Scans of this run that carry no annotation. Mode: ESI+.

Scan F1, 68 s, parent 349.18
mass=147.08, height=0.07
mass=182.94, height=0.06
mass=193.13, height=0.07
mass=195.29, height=0.07
mass=203.28, height=0.08
mass=216.93, height=0.10
mass=222.94, height=0.06
mass=235.17, height=0.06
mass=235.79, height=0.06
mass=252.20, height=0.06
mass=254.36, height=0.06
mass=260.88, height=0.07
mass=296.18, height=0.07
mass=312.89, height=0.08
mass=326.24, height=0.06
mass=342.59, height=0.08
mass=343.44, height=0.08
mass=344.41, height=0.07
mass=347.11, height=0.06
mass=349.18, height=1.00

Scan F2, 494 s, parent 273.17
mass=53.20, height=0.03
mass=75.26, height=0.03
mass=81.60, height=0.03
mass=97.69, height=0.03
mass=103.39, height=0.03
mass=113.60, height=0.03
mass=117.36, height=0.04
mass=131.88, height=0.03
mass=134.61, height=0.03
mass=146.96, height=0.03
mass=158.96, height=0.03
mass=176.31, height=0.03
mass=177.91, height=0.03
mass=181.00, height=0.04
mass=193.91, height=0.03
mass=200.79, height=0.03
mass=202.00, height=0.04
mass=205.08, height=0.03
mass=205.61, height=0.03
mass=207.01, height=0.05
mass=215.92, height=0.04
mass=216.94, height=0.03
mass=217.19, height=0.03
mass=219.95, height=0.04
mass=235.73, height=0.04
mass=240.12, height=0.04
mass=254.96, height=0.03
mass=271.15, height=0.12
mass=273.17, height=1.00

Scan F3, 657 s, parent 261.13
mass=67.63, height=0.06
mass=68.01, height=0.06
mass=81.54, height=0.05
mass=94.07, height=0.05
mass=116.35, height=0.05
mass=156.85, height=0.05
mass=161.91, height=0.05
mass=176.34, height=0.05
mass=176.97, height=0.05
mass=179.44, height=0.04
mass=192.92, height=0.05
mass=193.02, height=0.04
mass=193.67, height=0.06
mass=204.98, height=0.05
mass=207.80, height=0.08
mass=220.61, height=0.05
mass=223.79, height=0.05
mass=234.95, height=0.06
mass=237.90, height=0.05
mass=259.08, height=0.05
mass=261.13, height=1.00

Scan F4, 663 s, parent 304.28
mass=110.49, height=0.11
mass=122.08, height=0.12
mass=130.10, height=0.12
mass=143.12, height=0.14
mass=155.90, height=0.12
mass=176.96, height=0.15
mass=186.10, height=0.15
mass=191.87, height=0.13
mass=194.87, height=0.17
mass=227.89, height=0.13
mass=234.14, height=0.14
mass=236.01, height=0.11
mass=239.44, height=0.10
mass=241.42, height=0.10
mass=245.89, height=0.11
mass=261.57, height=0.13
mass=263.89, height=0.07
mass=264.93, height=0.12
mass=268.89, height=0.12
mass=273.54, height=0.11
mass=295.41, height=0.12
mass=302.15, height=0.13
mass=304.28, height=1.00

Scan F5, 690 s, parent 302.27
mass=58.79, height=0.12
mass=101.77, height=0.10
mass=102.06, height=0.09
mass=115.46, height=0.07
mass=116.07, height=0.07
mass=127.75, height=0.09
mass=131.38, height=0.09
mass=160.80, height=0.08
mass=167.39, height=0.06
mass=180.79, height=0.06
mass=182.24, height=0.09
mass=186.06, height=0.06
mass=187.67, height=0.07
mass=189.40, height=0.06
mass=191.15, height=0.06
mass=202.15, height=0.07
mass=219.96, height=0.08
mass=222.17, height=0.06
mass=224.24, height=0.07
mass=252.52, height=0.09
mass=256.26, height=0.14
mass=268.53, height=0.06
mass=277.27, height=0.06
mass=278.87, height=0.07
mass=280.88, height=0.08
mass=284.26, height=0.10
mass=302.11, height=0.08
mass=302.27, height=1.00

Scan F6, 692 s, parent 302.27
mass=71.02, height=0.07
mass=83.30, height=0.05
mass=95.24, height=0.05
mass=102.06, height=0.11
mass=104.07, height=0.07
mass=116.07, height=0.07
mass=123.61, height=0.07
mass=165.10, height=0.05
mass=170.81, height=0.06
mass=177.00, height=0.05
mass=193.01, height=0.04
mass=195.58, height=0.04
mass=197.92, height=0.05
mass=207.89, height=0.06
mass=211.95, height=0.05
mass=214.04, height=0.06
mass=224.23, height=0.05
mass=225.77, height=0.05
mass=236.09, height=0.05
mass=238.26, height=0.04
mass=243.37, height=0.06
mass=244.69, height=0.05
mass=245.90, height=0.05
mass=258.90, height=0.05
mass=262.85, height=0.05
mass=263.90, height=0.06
mass=272.16, height=0.07
mass=276.80, height=0.04
mass=278.88, height=0.05
mass=280.87, height=0.06
mass=288.75, height=0.07
mass=293.51, height=0.07
mass=294.85, height=0.05
mass=297.93, height=0.08
mass=298.96, height=0.05
mass=302.27, height=1.00

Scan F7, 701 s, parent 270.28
mass=45.36, height=0.10
mass=68.58, height=0.10
mass=105.27, height=0.07
mass=106.85, height=0.08
mass=138.14, height=0.10
mass=148.56, height=0.11
mass=148.82, height=0.07
mass=157.84, height=0.07
mass=165.12, height=0.08
mass=168.01, height=0.09
mass=178.96, height=0.10
mass=184.02, height=0.07
mass=193.00, height=0.08
mass=202.90, height=0.10
mass=206.90, height=0.09
mass=210.45, height=0.11
mass=213.91, height=0.07
mass=215.14, height=0.09
mass=216.93, height=0.07
mass=220.22, height=0.09
mass=228.94, height=0.08
mass=229.21, height=0.09
mass=229.89, height=0.08
mass=238.96, height=0.09
mass=249.14, height=0.12
mass=254.31, height=0.10
mass=254.95, height=0.07
mass=270.15, height=0.09
mass=270.20, height=0.08
mass=270.28, height=1.00

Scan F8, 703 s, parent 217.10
mass=62.80, height=0.09
mass=84.16, height=0.05
mass=85.89, height=0.06
mass=91.94, height=0.06
mass=101.95, height=0.07
mass=107.62, height=0.06
mass=126.55, height=0.09
mass=135.56, height=0.08
mass=157.09, height=0.06
mass=159.05, height=0.06
mass=167.91, height=0.09
mass=174.97, height=0.07
mass=199.20, height=0.06
mass=215.13, height=0.06
mass=217.10, height=1.00

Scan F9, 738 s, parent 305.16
mass=75.59, height=0.11
mass=77.03, height=0.09
mass=77.64, height=0.10
mass=82.86, height=0.09
mass=112.99, height=0.08
mass=114.93, height=0.11
mass=119.96, height=0.07
mass=120.99, height=0.07
mass=122.16, height=0.07
mass=127.08, height=0.10
mass=134.52, height=0.08
mass=141.21, height=0.09
mass=143.86, height=0.07
mass=162.88, height=0.07
mass=208.89, height=0.09
mass=213.46, height=0.08
mass=226.90, height=0.07
mass=243.06, height=0.07
mass=245.08, height=0.07
mass=258.86, height=0.07
mass=263.91, height=0.11
mass=269.95, height=0.07
mass=278.90, height=0.08
mass=280.86, height=0.06
mass=303.19, height=0.08
mass=303.27, height=0.05
mass=305.03, height=0.07
mass=305.16, height=1.00
mass=305.24, height=0.15

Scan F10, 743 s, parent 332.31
mass=57.25, height=0.02
mass=59.55, height=0.02
mass=59.99, height=0.02
mass=85.72, height=0.02
mass=85.96, height=0.02
mass=129.10, height=0.03
mass=129.75, height=0.02
mass=137.26, height=0.02
mass=169.06, height=0.02
mass=170.53, height=0.02
mass=187.18, height=0.02
mass=190.35, height=0.02
mass=191.88, height=0.02
mass=198.75, height=0.02
mass=203.88, height=0.02
mass=238.26, height=0.02
mass=240.95, height=0.02
mass=241.36, height=0.02
mass=247.88, height=0.02
mass=249.15, height=0.02
mass=250.40, height=0.02
mass=253.90, height=0.02
mass=259.23, height=0.02
mass=264.71, height=0.02
mass=270.08, height=0.02
mass=271.28, height=0.02
mass=272.11, height=0.02
mass=284.30, height=0.11
mass=286.72, height=0.02
mass=287.38, height=0.02
mass=288.86, height=0.02
mass=300.37, height=0.02
mass=306.58, height=0.02
mass=330.24, height=0.02
mass=330.30, height=0.02
mass=332.32, height=1.00

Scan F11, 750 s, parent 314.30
mass=60.99, height=0.07
mass=65.06, height=0.05
mass=84.70, height=0.06
mass=89.59, height=0.08
mass=100.08, height=0.07
mass=115.07, height=0.07
mass=131.00, height=0.06
mass=139.79, height=0.08
mass=154.61, height=0.06
mass=169.09, height=0.07
mass=172.53, height=0.08
mass=179.52, height=0.08
mass=202.27, height=0.09
mass=215.95, height=0.07
mass=221.94, height=0.07
mass=228.67, height=0.07
mass=245.08, height=0.06
mass=245.23, height=0.06
mass=248.64, height=0.07
mass=251.20, height=0.06
mass=253.19, height=0.06
mass=255.02, height=0.06
mass=258.33, height=0.08
mass=262.37, height=0.06
mass=265.88, height=0.06
mass=272.72, height=0.05
mass=273.19, height=0.09
mass=289.13, height=0.07
mass=296.30, height=0.74
mass=297.12, height=0.06
mass=297.29, height=0.12
mass=298.29, height=0.14
mass=312.28, height=0.07
mass=313.91, height=0.08
mass=314.30, height=1.00

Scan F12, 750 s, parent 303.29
mass=60.14, height=0.80
mass=91.05, height=0.81
mass=130.26, height=0.87
mass=169.99, height=0.78
mass=178.12, height=0.72
mass=178.89, height=0.91
mass=213.23, height=0.94
mass=219.10, height=1.00
mass=245.07, height=0.94
mass=262.86, height=0.91
mass=266.65, height=0.78
mass=281.86, height=0.98
mass=285.18, height=0.78
mass=303.11, height=0.67
mass=303.17, height=0.96

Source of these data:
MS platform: maXis
Run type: blank
Title: Lichen isolates
